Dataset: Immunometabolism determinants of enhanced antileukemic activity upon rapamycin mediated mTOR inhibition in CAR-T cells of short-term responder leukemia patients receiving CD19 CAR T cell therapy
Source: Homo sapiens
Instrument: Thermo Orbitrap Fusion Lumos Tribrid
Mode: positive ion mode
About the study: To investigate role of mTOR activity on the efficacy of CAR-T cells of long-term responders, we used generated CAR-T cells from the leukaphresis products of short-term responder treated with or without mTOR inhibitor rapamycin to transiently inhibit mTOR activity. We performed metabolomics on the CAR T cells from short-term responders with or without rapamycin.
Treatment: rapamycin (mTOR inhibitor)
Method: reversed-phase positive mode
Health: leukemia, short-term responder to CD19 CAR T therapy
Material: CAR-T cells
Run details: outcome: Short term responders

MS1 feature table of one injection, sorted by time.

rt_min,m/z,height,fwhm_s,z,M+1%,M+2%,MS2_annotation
6.22,158.9613,4.4e6,7,-,-,-,
6.22,141.9586,3.6e6,30,-,-,-,
6.47,139.9822,3.7e6,28,-,-,-,
6.68,158.9613,4.3e6,32,-,-,-,
6.71,141.9586,3.6e6,11,-,-,-,
6.72,135.9454,3.0e6,97,-,-,-,
6.72,163.9403,2.6e6,109,-,-,-,
6.81,139.9822,3.7e6,12,-,-,-,
6.84,158.9613,4.3e6,17,-,-,-,
6.86,372.1016,1.3e7,278,-,-,-,
6.86,223.0638,6.0e6,238,-,-,-,
6.92,139.9822,3.7e6,10,-,-,-,
6.92,118.9426,2.2e6,127,-,-,-,
7.00,116.9662,3.2e6,80,-,-,-,
7.03,373.0983,7.1e6,310,-,-,-,
7.03,139.9822,3.6e6,6,-,-,-,
7.11,356.0702,2.3e6,312,-,-,-,
7.14,158.9613,4.1e6,5,-,-,-,
7.22,158.9613,4.0e6,5,-,-,-,
7.26,371.1011,3.9e7,312,-,-,-,
7.26,355.0698,8.5e6,314,-,-,-,
7.34,116.9662,3.4e6,5,-,-,-,
7.35,158.9613,4.0e6,14,-,-,-,
7.36,329.1424,1.1e7,34,1,17,2,
7.36,311.1320,6.0e6,34,1,15,-,
7.45,116.9662,3.2e6,31,-,-,-,
7.45,163.9403,2.4e6,31,-,-,-,
7.59,297.0826,3.1e6,276,-,-,-,
7.99,139.9822,5.4e6,55,-,-,-,
8.00,158.9613,5.5e6,31,-,-,-,
8.00,141.9586,4.2e6,31,-,-,-,
8.02,116.9662,1.9e6,20,-,-,-,
8.09,141.9586,4.5e6,9,-,-,-,
8.11,158.9613,6.4e6,9,1,4,1,
8.18,158.9613,6.7e6,6,-,-,-,
8.18,139.9822,6.4e6,14,-,-,-,
8.18,141.9586,4.1e6,16,1,4,-,
8.31,139.9822,6.3e6,10,-,-,-,
8.44,158.9613,6.7e6,9,-,-,-,
8.44,139.9822,6.7e6,7,-,-,-,
8.45,141.9586,3.1e6,26,-,-,-,
8.70,158.9613,6.2e6,5,-,-,-,
8.70,113.9637,2.2e6,63,-,-,-,
8.80,194.1176,3.7e6,6,-,-,-,C11H16NO2+
8.94,158.9613,5.9e6,6,-,-,-,
8.95,122.0964,7.5e6,14,1,9,-,C8H12N+
9.01,222.1490,7.7e6,6,1,14,1,
9.16,153.0853,2.8e6,2,-,-,-,
9.17,373.1732,3.4e6,4,1,8,5,
9.17,172.0588,1.9e6,6,-,-,-,
9.18,358.0748,1.1e7,5,-,-,-,
9.18,135.0747,5.9e6,4,-,-,-,
9.18,175.0673,5.8e6,5,-,-,-,
9.18,359.0824,5.8e6,4,-,-,-,
9.18,349.1274,5.6e6,6,-,-,-,
9.18,188.0707,5.4e6,4,1,12,-,
9.18,343.1101,5.0e6,5,-,-,-,
9.18,117.0642,4.6e6,4,1,5,1,
9.18,106.0765,4.3e6,4,-,-,-,
9.18,205.0971,4.1e6,4,1,12,-,C11H13N2O2+
9.18,367.0902,4.1e6,6,1,8,9,
9.18,329.1214,2.9e6,4,-,-,-,
9.18,327.1327,2.9e6,5,1,13,8,
9.18,495.1880,2.6e6,4,-,-,-,
9.18,349.0799,2.2e6,6,1,7,7,
9.18,501.1577,2.0e6,4,1,11,8,
9.18,510.1525,1.9e6,4,1,5,-,
9.19,248.0312,3.0e6,7,-,-,-,
9.19,197.0492,2.9e6,6,-,-,-,
9.25,158.9613,4.8e6,6,-,-,-,
9.28,139.9822,3.7e6,7,-,-,-,
9.31,195.1227,2.4e6,11,-,-,-,
9.32,122.0964,4.4e6,6,-,-,-,C8H12N+
9.38,298.0970,2.9e6,4,1,11,4,C11H15N5O3S [M+H]+
9.41,122.0964,3.9e6,3,-,-,-,C8H12N+
9.45,113.9637,1.9e6,37,1,3,-,
9.46,158.9613,5.5e6,13,-,-,-,
9.46,139.9822,3.3e6,6,-,-,-,
9.49,122.0964,3.8e6,4,-,-,-,C8H12N+
9.52,208.1162,2.3e6,6,-,-,-,
9.53,158.9613,5.5e6,4,-,-,-,
9.53,122.0964,3.9e6,6,-,-,-,C8H12N+
9.57,144.9822,2.3e6,6,-,-,-,
9.58,236.1647,8.5e6,4,1,15,1,C14H22NO2+
9.59,239.1490,2.3e6,6,1,12,2,
9.64,144.9822,2.3e6,7,-,-,-,
9.65,122.0964,3.8e6,6,-,-,-,C8H12N+
9.68,114.0913,3.9e6,2,1,9,-,C6H12NO+
9.84,122.0964,4.0e6,11,-,-,-,C8H12N+
9.84,130.1590,2.2e6,11,1,10,-,
9.93,250.1802,6.5e6,4,1,17,2,C15H24NO2+
9.94,139.9822,2.0e6,39,-,-,-,
9.98,122.0964,3.9e6,7,-,-,-,C8H12N+
9.99,344.2277,2.6e6,5,1,15,-,C14H30O8 [M+NH4]+
10.05,180.0656,2.3e6,4,1,9,-,C9H10NO3+
10.15,388.2541,2.7e6,4,1,18,3,C16H34O9 [M+NH4]+
10.20,122.0964,4.1e6,15,-,-,-,C8H12N+
10.20,138.0914,2.4e6,17,-,-,-,C8H12NO+
10.26,264.1958,6.0e6,4,1,17,1,C16H26NO2+
10.26,158.9613,4.7e6,27,-,-,-,
10.26,138.0914,3.2e6,10,-,-,-,C8H12NO+
10.27,432.2802,2.5e6,5,1,19,4,
10.38,476.3064,2.4e6,5,1,23,-,
10.49,520.3325,2.3e6,4,1,24,5,C22H50NO12+
10.57,278.2115,4.5e6,4,1,16,-,C17H28NO2+
10.69,158.9613,4.5e6,9,-,-,-,
10.81,122.0964,5.1e6,35,-,-,-,C8H12N+
10.83,158.9614,4.3e6,16,-,-,-,
10.87,200.1434,7.0e6,4,1,14,-,
10.87,292.2274,3.5e6,4,1,20,-,C18H30NO2+
11.13,122.0964,6.1e6,21,-,-,-,C8H12N+
11.15,158.9613,4.2e6,12,-,-,-,
11.16,306.2429,2.0e6,5,1,18,-,C19H32NO2+
11.20,202.2165,3.9e6,5,1,15,-,
11.43,158.9613,3.9e6,79,-,-,-,
11.72,269.1568,2.5e6,53,-,-,-,C15H25O2S+
11.73,271.1724,1.9e6,52,-,-,-,C15H27O2S+
11.74,246.2428,2.5e6,5,1,14,-,C14H32NO2+
11.82,212.1645,4.1e6,4,1,14,-,
11.82,230.1753,2.7e6,4,1,12,-,C12H24NO3+
11.86,122.0964,8.5e6,42,-,-,-,C8H12N+
11.87,200.1645,2.6e6,6,-,-,-,
12.17,195.1380,2.9e6,8,1,13,-,C12H19O2+
12.21,226.1803,1.3e7,4,1,13,-,C13H24NO2+
12.21,244.1908,8.5e6,4,1,13,-,C13H26NO3+
12.21,266.1727,3.4e6,4,1,15,-,C13H25NNaO3+
12.31,122.0964,9.8e6,27,-,-,-,C8H12N+
12.33,274.2740,1.2e7,4,1,18,-,
12.34,122.0964,1.1e7,4,-,-,-,C8H12N+
12.34,214.1801,7.5e6,5,1,14,-,
12.39,290.2692,2.5e6,4,1,19,-,C16H36NO3+
12.65,255.1775,9.1e6,64,1,14,-,C15H27OS+
12.72,122.0964,1.2e7,25,-,-,-,C8H12N+
12.75,250.1778,3.4e6,6,1,14,-,C13H25NNaO2+
12.76,228.1960,1.5e7,6,1,12,-,C13H26NO2+
12.78,279.0933,4.1e7,4,1,19,2,
12.80,269.2112,4.8e6,8,1,20,-,
12.80,309.2048,2.5e6,11,1,16,-,
12.86,122.0964,1.3e7,6,-,-,-,C8H12N+
12.86,240.1959,4.6e6,4,-,-,-,
12.87,257.1932,4.2e6,55,-,-,-,
12.88,223.0639,3.9e6,4,-,-,-,
12.88,255.1591,2.5e6,5,1,13,-,
12.89,158.1540,1.9e7,4,1,10,-,C9H20NO+
13.02,172.1696,6.0e6,4,1,10,-,
13.03,387.1801,7.2e6,4,1,25,-,C22H27O6+
13.03,404.2068,2.7e6,4,1,27,-,C22H30NO6+
13.05,122.0964,1.6e7,14,-,-,-,C8H12N+
13.06,267.1955,4.9e6,11,1,17,-,C16H27O3+
13.09,307.1886,2.2e6,33,-,-,-,
13.17,209.1536,3.8e6,6,1,14,-,C13H21O2+
13.21,122.0964,1.8e7,5,-,-,-,C8H12N+
13.22,376.2593,9.1e7,4,1,22,3,C21H34N3O3+
13.22,393.2860,3.0e7,4,1,25,3,C21H37N4O3+
13.22,421.3174,6.8e6,4,1,26,-,
13.22,398.2411,4.8e6,4,1,20,-,
13.23,255.1955,2.2e6,6,1,15,-,
13.23,415.2116,1.9e6,4,1,25,-,
13.24,237.1851,2.2e6,7,1,18,-,C15H25O2+
13.25,311.1854,4.8e6,5,1,22,-,C17H27O5+
13.25,254.2115,2.9e6,4,1,15,-,C15H28NO2+
13.27,327.0082,2.2e6,5,-,-,-,
13.27,329.0052,2.2e6,5,-,-,-,
13.44,297.2427,2.6e6,6,1,20,-,
13.45,415.2117,3.5e7,4,1,27,4,
13.45,387.1932,3.3e7,4,1,21,3,
13.45,432.2381,1.1e7,4,1,29,-,
13.45,437.1935,6.5e6,4,1,28,7,
13.45,409.1754,4.6e6,4,1,20,-,
13.45,460.2696,3.4e6,4,1,34,-,C26H38NO6+
13.45,119.0855,2.8e6,5,-,-,-,
13.45,331.1307,2.3e6,4,1,21,-,
13.45,404.2199,1.9e6,4,1,31,-,
13.50,111.0202,4.4e6,58,-,-,-,
13.62,227.2008,3.0e6,4,1,15,-,C14H27O2+
13.68,415.2117,1.1e7,6,1,26,-,
13.68,437.1936,3.5e6,5,1,26,-,
13.69,295.2271,3.6e6,9,1,18,-,C18H31O3+
13.82,354.2850,7.7e7,4,1,18,3,
13.82,359.2404,3.5e6,4,1,16,-,
13.88,200.2009,1.9e7,4,1,14,-,C12H26NO+
13.89,310.2591,2.9e6,4,1,18,-,C15H36NO5+
13.89,223.0639,2.6e6,5,-,-,-,
13.90,477.1802,2.8e6,4,1,22,-,
13.91,241.1984,6.7e6,58,-,-,-,
13.93,219.1956,7.2e6,4,1,12,-,
13.93,236.2222,2.5e6,4,-,-,-,
14.01,526.2927,3.6e6,4,1,28,-,C27H45NO7P+
14.01,458.4206,2.3e6,7,1,29,-,C27H56NO4+
14.07,502.2931,7.4e6,5,1,29,6,
14.11,297.2427,3.8e6,5,1,21,-,C18H33O3+
14.11,279.2319,2.1e6,7,1,17,-,C18H31O2+
14.14,200.2009,2.2e6,6,-,-,-,C12H26NO+
14.15,138.0913,6.6e6,67,-,-,-,C8H12NO+
14.19,528.3083,3.1e6,4,1,30,-,LPE 22:5; C27H46NO7P [M+H]+
14.20,271.2269,2.2e6,9,1,20,-,C16H31O3+
14.22,235.1695,3.0e6,5,1,17,-,
14.34,139.9879,3.8e6,66,-,-,-,
14.35,124.0869,7.7e6,2,-,-,-,
14.42,368.4250,2.1e6,5,1,32,-,
14.44,399.2507,9.6e6,4,1,19,-,C18H40O7P+
14.51,269.2477,3.8e6,6,1,18,-,C17H33O2+
14.53,372.3472,2.8e6,4,1,24,-,C22H46NO3+
14.54,761.5885,8.0e6,92,-,-,-,
14.54,279.1590,2.1e6,5,-,-,-,C16H23O4+
14.56,149.0233,2.1e6,5,-,-,-,
14.57,122.0964,4.3e7,45,-,-,-,C8H12N+
14.58,223.0639,1.9e6,4,-,-,-,
14.58,389.1119,1.9e6,4,1,26,-,
14.58,297.0828,1.9e6,4,-,-,-,
14.63,530.3243,2.4e6,4,1,38,-,LPE 22:4; C27H48NO7P [M+H]+
14.68,139.9879,4.3e6,18,-,-,-,
14.69,337.2739,2.4e6,7,1,19,-,C21H37O3+
14.70,268.0825,1.4e7,4,1,13,10,
14.73,760.5850,1.7e7,92,-,-,-,PC 34:1; C42H82NO8P [M+H]+
14.73,786.6006,1.0e7,97,1,48,-,PC 36:2; C44H84NO8P [M+H]+
14.74,782.5686,2.3e6,86,-,-,-,
14.76,299.2584,2.0e6,5,-,-,-,
14.78,762.5915,2.2e6,78,-,-,-,
14.81,122.0964,5.8e7,14,-,-,-,C8H12N+
14.83,321.2790,2.0e6,7,1,30,-,
14.84,339.2894,5.7e6,5,1,23,-,C21H39O3+
14.84,798.5641,3.6e6,57,-,-,-,C44H81NO9P+
14.88,338.3419,1.1e7,8,1,23,-,C22H44NO+
14.90,228.2324,8.0e6,5,1,20,-,C14H30NO+
14.95,688.5207,2.1e6,5,1,33,-,
14.95,799.5676,2.0e6,49,-,-,-,
14.96,644.4948,2.7e6,5,1,42,-,
14.98,600.4686,3.8e6,5,1,37,-,
15.00,556.4419,5.2e6,6,1,32,-,
15.01,512.4158,6.0e6,5,1,27,-,C26H58NO8+
15.03,468.3895,5.4e6,6,1,28,-,C24H54NO7+
15.03,424.3636,4.5e6,5,1,27,-,
15.04,822.5640,1.9e6,66,-,-,-,
15.06,380.3371,2.2e6,6,1,30,-,
15.07,756.5540,2.0e6,45,1,45,-,
15.13,268.2456,5.3e6,49,-,-,-,
15.15,774.5643,7.4e6,47,1,45,-,
15.18,371.1013,1.3e7,4,1,29,15,
15.18,463.1308,1.3e7,4,1,39,26,
15.18,223.0639,1.0e7,4,-,-,-,
15.18,297.0827,1.0e7,4,1,17,13,
15.18,480.1573,7.9e6,5,1,47,23,
15.18,445.1203,7.0e6,5,1,40,26,
15.18,299.0620,6.3e6,4,1,18,13,
15.18,355.0700,5.9e6,6,1,29,19,
15.18,281.0512,3.6e6,4,1,18,-,
15.18,248.0590,3.6e6,5,-,-,-,
15.18,322.0779,2.7e6,4,-,-,-,
15.18,149.0448,2.2e6,4,-,-,-,
15.23,665.4606,6.1e6,22,-,-,-,
15.23,122.1005,1.9e6,4,-,-,-,
15.23,122.0989,1.9e6,4,-,-,-,
15.25,703.2145,2.0e7,7,1,68,30,
15.25,123.1001,7.9e6,5,-,-,-,
15.25,311.2948,3.9e6,8,1,19,-,
15.25,702.5364,2.7e6,7,-,-,-,
15.25,429.0889,2.3e6,10,-,-,-,
15.25,730.2450,2.1e6,8,-,-,-,
15.27,702.2137,2.8e7,7,-,-,-,
15.27,384.3473,2.0e6,8,-,-,-,
15.27,746.5626,2.0e6,6,1,41,-,
15.29,663.4539,4.8e7,25,1,43,-,
15.30,709.5150,7.3e6,19,1,27,-,
15.30,614.4840,6.3e6,6,1,37,-,
15.30,658.5104,4.4e6,7,1,40,-,
15.31,680.4804,7.8e6,25,1,52,-,C42H67NO4P+
15.32,637.3055,1.5e7,4,1,31,-,
15.32,570.4576,1.0e7,5,1,30,-,C29H64NO9+
15.32,654.3322,4.6e6,4,1,32,-,
15.35,482.4052,1.7e7,6,1,30,6,
15.35,526.4315,1.4e7,7,1,31,6,C27H60NO8+
15.35,708.5115,1.3e7,22,-,-,-,
15.36,438.3791,1.3e7,6,1,27,-,C23H52NO6+
15.36,607.3912,3.0e6,21,-,-,-,
15.38,394.3528,6.1e6,6,1,23,-,C21H48NO5+
15.38,195.1227,2.0e6,61,-,-,-,
15.39,350.3266,2.2e6,6,-,-,-,
15.39,141.9833,2.1e6,107,-,-,-,
15.41,111.0202,1.0e7,109,-,-,-,
15.42,122.0964,1.2e8,35,-,-,-,C8H12N+
15.42,379.3207,2.2e6,11,-,-,-,
15.43,522.5973,2.8e6,4,1,34,-,
15.48,436.2542,1.9e6,108,-,-,-,
15.49,381.3363,5.7e6,6,1,33,-,C24H45O3+
15.49,426.3945,2.6e6,8,1,31,-,
15.49,363.3259,2.2e6,6,-,-,-,
15.49,398.3630,2.0e6,7,1,31,-,
15.50,146.9803,3.1e7,55,-,-,-,
15.50,121.9662,3.2e6,25,-,-,-,
15.50,145.9855,2.7e6,51,-,-,-,
15.50,630.1741,2.3e6,4,1,55,-,
15.51,122.1006,3.3e6,2,-,-,-,
15.52,100.5099,3.0e6,28,-,-,-,
15.53,184.9856,3.8e6,86,-,-,-,
15.57,144.9822,6.5e7,72,-,-,-,
15.57,850.2507,1.3e7,12,1,71,59,
15.59,270.2792,8.5e6,4,1,16,-,C17H36NO+
15.59,377.2295,2.6e6,4,-,-,-,
15.59,854.2481,2.2e6,10,1,50,-,
15.59,409.2014,2.0e6,4,-,-,-,
15.60,408.2594,2.5e6,53,-,-,-,
15.61,123.0997,1.2e7,28,-,-,-,
15.61,256.2636,8.3e6,5,1,16,-,C16H34NO+
15.61,139.9879,5.7e6,72,-,-,-,
15.61,112.0179,4.2e6,37,-,-,-,
15.61,139.0753,2.9e6,190,-,-,-,C8H11O2+
15.62,118.0651,2.3e6,149,-,-,-,
15.62,1001.2866,2.0e6,26,1,55,-,
15.62,137.0961,4.0e6,175,-,-,-,C9H13O+
15.62,998.2878,3.6e6,23,1,87,-,
15.62,628.4999,2.9e6,6,1,34,-,
15.62,179.1067,2.8e6,142,-,-,-,C11H15O2+
15.62,153.0910,2.1e6,145,-,-,-,
15.64,183.1017,2.6e6,145,-,-,-,
15.65,584.4734,3.6e6,7,1,38,-,
15.65,1000.2869,3.2e6,22,-,-,-,
15.66,540.4470,5.3e6,6,1,28,-,
15.67,169.0859,3.5e6,172,-,-,-,C9H13O3+
15.67,376.2330,3.3e6,75,-,-,-,C18H34NO7+
15.67,380.2279,2.8e6,93,-,-,-,C17H34NO8+
15.67,111.0804,2.4e6,142,-,-,-,C7H11O+
15.67,334.1861,2.3e6,115,-,-,-,
15.67,438.2699,2.1e6,51,-,-,-,
15.68,496.4207,7.7e6,5,1,26,-,
15.70,124.0869,2.3e7,2,-,-,-,
15.71,452.3946,7.4e6,7,1,29,-,
15.71,408.3685,4.9e6,7,1,31,-,
15.73,111.0202,7.9e6,4,-,-,-,
15.74,103.9554,2.4e6,15,-,-,-,
15.75,554.1757,6.4e7,4,1,49,34,
15.75,371.1011,5.7e7,4,1,29,17,
15.75,355.0699,2.2e7,4,1,27,17,
15.75,223.0638,1.0e7,4,-,-,-,
15.75,582.2072,7.2e6,4,1,50,26,
15.75,537.1494,5.7e6,4,1,38,33,
15.75,248.0590,4.6e6,5,-,-,-,
15.75,519.1387,3.8e6,5,-,-,-,
15.75,445.1201,2.8e6,4,1,37,-,
15.75,392.2645,2.3e6,58,-,-,-,
15.75,297.0827,2.2e6,4,-,-,-,
15.75,299.0620,2.2e6,5,-,-,-,
15.75,520.1394,2.1e6,5,-,-,-,
15.75,559.1311,2.0e6,4,1,50,-,
15.77,122.0964,1.4e8,64,1,9,-,C8H12N+
15.77,111.0202,7.8e6,4,-,-,-,
15.78,550.6286,1.1e7,5,1,45,10,
15.81,420.2595,2.7e6,85,-,-,-,C20H38NO8+
15.86,647.4225,4.1e6,7,1,41,-,
15.87,346.2224,3.1e6,85,-,-,-,C17H32NO6+
15.87,404.2645,2.3e6,76,-,-,-,C20H38NO7+
15.87,332.2069,2.1e6,91,-,-,-,
15.90,348.2381,2.0e6,61,-,-,-,
15.92,118.1226,2.3e6,94,-,-,-,
15.94,924.2697,8.9e6,14,1,84,79,
15.94,364.2331,4.1e6,85,-,-,-,C17H34NO7+
15.94,352.2331,3.9e6,65,-,-,-,C16H34NO7+
15.94,459.2658,2.6e6,4,1,37,-,
15.94,353.3415,2.4e6,10,1,22,-,
15.94,334.2226,2.1e6,57,-,-,-,
15.95,130.1590,2.6e6,100,-,-,-,
15.95,390.2488,2.2e6,66,-,-,-,
15.96,138.0913,2.9e7,89,-,-,-,C8H12NO+
15.96,704.1930,3.4e6,5,1,57,43,
15.96,274.1650,2.7e6,101,-,-,-,
15.96,115.0753,2.2e6,124,-,-,-,
15.96,306.1914,2.2e6,89,-,-,-,
15.96,350.2174,2.1e6,73,-,-,-,
15.96,348.2017,2.0e6,86,-,-,-,
15.97,123.0804,1.3e7,154,-,-,-,C8H11O+
15.97,336.2018,3.8e6,118,-,-,-,C15H30NO7+
15.97,320.2069,2.6e6,104,-,-,-,
15.98,202.2165,3.7e6,100,1,14,-,C12H28NO+
15.98,362.2174,2.9e6,92,-,-,-,C17H32NO7+
15.98,290.1601,2.3e6,93,-,-,-,
15.98,324.2018,2.1e6,93,-,-,-,
15.98,267.1591,2.0e6,138,-,-,-,
15.98,406.2437,1.9e6,65,1,33,-,
15.98,928.2667,1.9e6,16,-,-,-,
15.99,318.1913,4.0e6,119,-,-,-,C15H28NO6+
15.99,121.1012,2.5e6,163,-,-,-,C9H13+
15.99,392.2281,2.5e6,94,-,-,-,
15.99,378.2487,1.9e6,41,-,-,-,
16.02,302.1965,2.2e6,68,-,-,-,
16.05,455.3349,2.0e6,6,-,-,-,
16.09,123.0997,1.3e7,43,-,-,-,
16.12,610.1846,3.1e6,12,-,-,-,
16.14,426.3945,2.2e6,5,1,32,-,
16.14,360.2382,2.0e6,85,-,-,-,
16.16,440.4100,2.0e6,8,-,-,-,
16.16,468.4413,1.9e6,7,1,50,-,
16.17,423.3837,4.1e6,6,1,37,-,C27H51O3+
16.22,645.4665,2.8e6,6,2,68,-,
16.22,667.4793,2.5e6,5,2,58,-,
16.25,123.1000,1.1e7,4,-,-,-,
16.25,623.4531,3.7e6,5,2,58,-,
16.28,601.4402,4.0e6,6,2,79,-,
16.28,579.4266,4.4e6,5,2,61,-,
16.29,557.4134,4.1e6,5,2,73,-,
16.31,124.0869,3.4e7,2,-,-,-,
